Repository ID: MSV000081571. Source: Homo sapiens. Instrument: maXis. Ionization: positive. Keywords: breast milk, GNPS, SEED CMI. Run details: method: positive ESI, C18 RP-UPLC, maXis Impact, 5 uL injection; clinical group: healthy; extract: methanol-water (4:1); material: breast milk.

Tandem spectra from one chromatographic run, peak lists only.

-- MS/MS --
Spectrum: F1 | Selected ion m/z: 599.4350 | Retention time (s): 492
mz,Int.
337.205,999
355.216,194
319.195,190
338.207,167
320.200,77
356.212,36
339.206,21

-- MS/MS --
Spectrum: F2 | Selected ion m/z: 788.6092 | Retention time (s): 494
mz,Int.
184.074,999
603.534,512
604.539,188
605.539,126
788.610,77
97.099,60
169.194,51
121.103,51
117.091,50
185.086,50
257.249,47
606.546,43
350.272,39
341.299,38
337.274,37
263.232,35
186.080,34
133.086,33
125.000,30
601.531,28
339.272,27
99.118,26
178.114,26
603.975,26
786.593,26
411.260,25
221.142,25
602.508,25

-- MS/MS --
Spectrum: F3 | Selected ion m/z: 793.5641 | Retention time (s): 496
mz,Int.
793.566,999
605.551,96
184.074,59
606.550,43
185.078,29
604.530,27
607.542,27
152.056,22
267.280,22
248.249,21
605.784,21
187.187,20
337.213,20
790.574,19
98.103,19
310.307,19
178.962,17
337.174,17
487.182,17
653.547,17
129.080,17
359.163,17
356.334,16
680.512,16
242.980,15
427.300,15
748.486,15
213.172,15

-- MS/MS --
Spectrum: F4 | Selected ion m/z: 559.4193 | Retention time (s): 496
mz,Int.
559.418,999
115.070,38
258.862,35
361.197,35
417.181,34
482.155,31
202.965,31
392.253,28
255.021,27
210.112,26

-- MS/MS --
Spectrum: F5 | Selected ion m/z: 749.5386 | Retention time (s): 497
mz,Int.
749.542,999
184.074,18
264.264,15
123.127,12
291.232,12
193.132,11
704.387,11
339.220,11
619.523,10
261.955,10
338.166,10
485.741,10
161.116,10
133.085,9
165.091,9
207.023,9
351.245,9
545.748,9
229.010,9
114.961,8
188.936,8
392.013,8
235.131,8
519.466,8
215.226,8
363.291,8
705.484,8

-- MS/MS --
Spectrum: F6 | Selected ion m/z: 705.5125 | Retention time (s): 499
mz,Int.
705.516,999
184.073,217
510.125,14
129.097,13
453.359,13
303.839,13
193.020,12
365.097,12
519.275,12
176.966,12
396.387,12
469.254,10
125.131,10
125.002,10
419.165,10
535.750,10
291.240,9
305.252,9
677.687,9

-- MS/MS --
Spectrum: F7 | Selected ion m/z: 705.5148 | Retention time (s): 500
mz,Int.
705.513,999
184.073,215
365.113,32
535.773,15
127.060,14
253.018,12
209.064,12
448.965,11
161.098,11
148.984,11
359.041,11
303.303,11
322.805,10
299.264,10
377.305,10
544.826,9
612.219,9
286.043,9
520.270,9
682.465,9
410.227,9
703.438,9
153.009,9
377.256,9
452.193,9

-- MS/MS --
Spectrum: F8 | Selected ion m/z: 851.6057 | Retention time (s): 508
mz,Int.
851.610,999
365.104,36
442.740,28
172.976,26
184.063,26
234.080,23
390.162,22
711.557,22
522.853,21
301.209,21
677.370,21
295.231,21

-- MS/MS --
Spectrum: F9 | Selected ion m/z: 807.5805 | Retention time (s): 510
mz,Int.
807.581,999
184.075,194
208.002,95
749.509,49
146.979,42
627.524,40
185.076,36
125.001,36
624.565,33
751.537,31
255.059,30
247.253,29
626.577,28
626.525,27
120.064,26
748.567,26
603.556,26
149.140,25
625.510,25
490.126,24
467.343,23
297.068,22
629.970,21
750.537,21
466.111,21
120.970,20
350.214,19
617.489,19

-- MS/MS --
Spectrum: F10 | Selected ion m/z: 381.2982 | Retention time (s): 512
mz,Int.
185.011,999
189.007,941
174.992,681
203.022,659
199.026,588
131.000,512
190.999,502
170.995,492
153.021,454
176.990,415
142.999,407
172.990,382
157.014,329
195.068,299
187.006,293
151.008,274
142.979,246
209.084,241
171.029,236
205.018,236
149.010,218
167.036,218
201.024,215
181.049,214
155.016,214
140.985,208
217.038,197
158.975,183

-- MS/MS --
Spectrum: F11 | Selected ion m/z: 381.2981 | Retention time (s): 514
mz,Int.
185.012,999
189.008,901
174.991,696
199.029,636
130.999,410
203.021,388
157.016,335
170.995,322
156.982,309
172.990,303
191.001,302
181.056,280
187.006,235
140.987,218
153.019,218
205.015,208
253.073,207
171.033,200
145.016,181
213.042,181
217.038,179
193.049,178
149.013,173
176.987,172
146.994,171
132.997,168
159.012,154
143.000,149

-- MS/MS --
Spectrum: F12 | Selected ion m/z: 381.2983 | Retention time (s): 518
mz,Int.
189.006,999
185.011,892
170.993,684
174.991,670
381.296,593
131.003,498
181.051,415
203.023,344
140.987,340
167.037,340
191.004,328
195.067,311
172.991,289
142.999,270
157.014,249
176.987,241
169.016,203
171.030,200
187.001,194
205.021,168
161.012,161
116.982,153
175.024,150
209.014,143
128.984,138
339.218,134
205.052,131
213.043,131

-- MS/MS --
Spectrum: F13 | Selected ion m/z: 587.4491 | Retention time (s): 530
mz,Int.
587.450,999
558.013,66
313.271,33
315.906,28
134.996,28
269.918,25
478.340,23
559.039,23

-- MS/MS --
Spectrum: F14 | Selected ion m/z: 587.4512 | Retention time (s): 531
mz,Int.
587.449,999
558.017,67
492.376,30
313.270,27
187.944,26
438.131,25
121.082,24
261.138,23
289.156,23
246.917,22
331.216,22
535.733,22

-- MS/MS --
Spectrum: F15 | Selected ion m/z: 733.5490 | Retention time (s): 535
mz,Int.
184.074,999
733.544,686
407.223,42
617.520,39
104.110,31
352.837,27
425.108,27
338.194,26
178.902,25
388.177,25
197.100,24
314.023,24
323.183,24
550.926,24
247.240,23
591.493,23
364.218,23
365.122,23

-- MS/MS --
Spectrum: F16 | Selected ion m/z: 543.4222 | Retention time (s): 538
mz,Int.
543.426,999
386.938,74
479.405,62
473.302,61
160.998,60
305.198,57
272.164,54
402.770,54

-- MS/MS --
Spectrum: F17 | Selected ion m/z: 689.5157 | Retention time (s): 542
mz,Int.
689.517,999
687.550,150
447.295,84
184.950,81
117.095,70
483.367,66
365.108,64
175.130,56
549.484,51
506.340,48
487.347,39
90.977,39
176.140,37
429.323,37
562.365,37
182.999,36
185.102,36
291.222,36
653.427,35
291.088,35
619.518,33
123.119,32
397.220,32
210.122,31
360.145,30
383.327,30
563.373,30
643.502,28

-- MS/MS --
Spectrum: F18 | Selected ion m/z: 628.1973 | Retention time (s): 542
mz,Int.
355.073,999
223.064,546
299.063,507
285.011,438
225.045,317
356.071,310
359.033,207
267.002,193
300.063,181
226.044,180
357.067,175
303.018,129
371.101,125
167.058,120
281.053,111
429.088,106
341.021,101
286.012,93
301.057,86
224.064,81
304.014,75
372.096,70
358.078,68
373.094,68
149.048,59
360.039,59
268.978,58
445.131,57

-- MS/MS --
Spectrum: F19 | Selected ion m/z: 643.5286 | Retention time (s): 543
mz,Int.
643.528,999
365.105,222
339.294,214
347.033,188
513.337,184
264.269,176
640.918,167
295.023,152
369.805,146
353.192,140
343.138,134

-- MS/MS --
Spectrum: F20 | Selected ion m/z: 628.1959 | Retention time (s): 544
mz,Int.
355.071,999
223.065,409
299.063,373
285.013,326
225.045,274
371.104,226
356.072,183
300.062,171
359.030,169
286.007,165
224.067,163
357.074,136
281.053,126
360.029,100
266.998,89
303.024,87
297.086,82
268.975,80
301.056,78
282.053,70
167.053,68
226.055,66
227.031,64
149.044,62
372.100,60
268.997,54
374.081,52
429.090,51

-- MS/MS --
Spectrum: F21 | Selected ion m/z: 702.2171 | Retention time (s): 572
mz,Int.
355.072,999
359.031,709
299.062,483
223.064,478
429.089,348
371.101,300
184.073,286
356.070,269
285.009,241
357.072,235
167.055,211
225.049,193
267.003,144
341.022,130
286.009,122
360.029,119
300.065,114
281.049,108
373.086,104
303.025,98
430.090,94
224.066,87
361.027,83
372.106,78
301.057,70
269.984,65
699.443,58
226.048,56

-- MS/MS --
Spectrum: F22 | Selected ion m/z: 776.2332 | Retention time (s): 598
mz,Int.
355.071,999
223.066,569
299.061,537
359.029,480
356.069,455
371.101,406
285.009,341
429.090,281
224.064,187
225.045,163
357.071,162
300.063,157
281.051,143
360.028,136
373.087,128
297.088,121
430.089,117
301.061,109
167.055,100
445.121,95
372.100,91
361.029,90
286.010,82
341.016,76
503.108,72
239.095,69
431.086,62
266.998,62

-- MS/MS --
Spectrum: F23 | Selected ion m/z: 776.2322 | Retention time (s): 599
mz,Int.
355.070,999
299.060,548
359.029,518
223.065,389
356.070,340
285.009,336
371.104,317
360.030,244
429.091,217
357.070,187
225.044,176
281.050,155
266.996,139
167.057,135
430.091,135
341.017,133
361.026,131
297.083,128
373.085,120
301.065,109
303.019,106
446.121,101
445.127,100
372.107,90
239.096,85
298.075,70
268.976,69
224.066,69

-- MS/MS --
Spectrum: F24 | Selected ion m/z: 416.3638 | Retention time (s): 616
mz,Int.
151.075,999
191.107,276
150.068,249
416.362,203
177.090,172
152.079,122
163.113,65
192.116,60
151.117,45
205.117,43
123.082,42
153.078,42
149.095,36
178.101,36
163.073,33
373.314,31
81.073,28
138.067,26
95.091,24
173.091,24
135.135,23
258.073,22
150.094,22
137.059,20
107.047,20

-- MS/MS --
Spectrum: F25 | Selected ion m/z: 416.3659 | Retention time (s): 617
mz,Int.
151.076,999
191.106,287
416.365,175
152.081,170
150.065,159
177.091,109
163.075,52
205.119,43
123.088,37
187.113,32
121.065,30
95.049,30
135.083,29
137.059,27
153.083,27
109.141,23
177.132,20

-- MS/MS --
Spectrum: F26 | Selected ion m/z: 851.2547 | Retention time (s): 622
mz,Int.
355.071,999
299.062,546
356.073,279
359.029,278
223.065,276
429.087,239
371.107,234
357.070,205
300.062,203
285.010,148
373.091,148
360.032,142
281.055,135
297.085,135
430.087,89
431.085,87
167.056,84
361.029,81
342.021,80
375.081,80
268.979,79
224.071,74
445.117,71
225.042,62
416.049,55
341.020,53
362.024,46
241.090,46

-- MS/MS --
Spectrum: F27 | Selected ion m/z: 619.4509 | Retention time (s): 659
mz,Int.
540.006,999
558.020,331
477.989,254
455.991,218
475.999,174
413.977,145
393.978,140
541.013,123
291.939,103
274.932,99
415.970,94
331.958,86
457.977,78
289.946,69
267.940,65
416.959,58
351.962,56
248.979,51
290.929,47
478.992,45
411.985,44
226.981,40
559.010,39
208.967,37
373.963,37
291.239,35
333.960,34
311.947,33

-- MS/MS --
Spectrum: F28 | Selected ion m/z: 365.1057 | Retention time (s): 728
mz,Int.
365.104,999
184.888,150
276.876,102
347.086,90
219.878,89
218.865,82
153.023,77
236.237,71
258.866,61
141.975,60
202.904,60
184.072,57
289.082,56
305.086,53
241.068,52
203.027,51
290.892,48
159.032,48
214.058,47
144.066,47
181.977,45
272.887,44
189.128,44
196.867,43
309.147,41
212.104,41
236.878,41
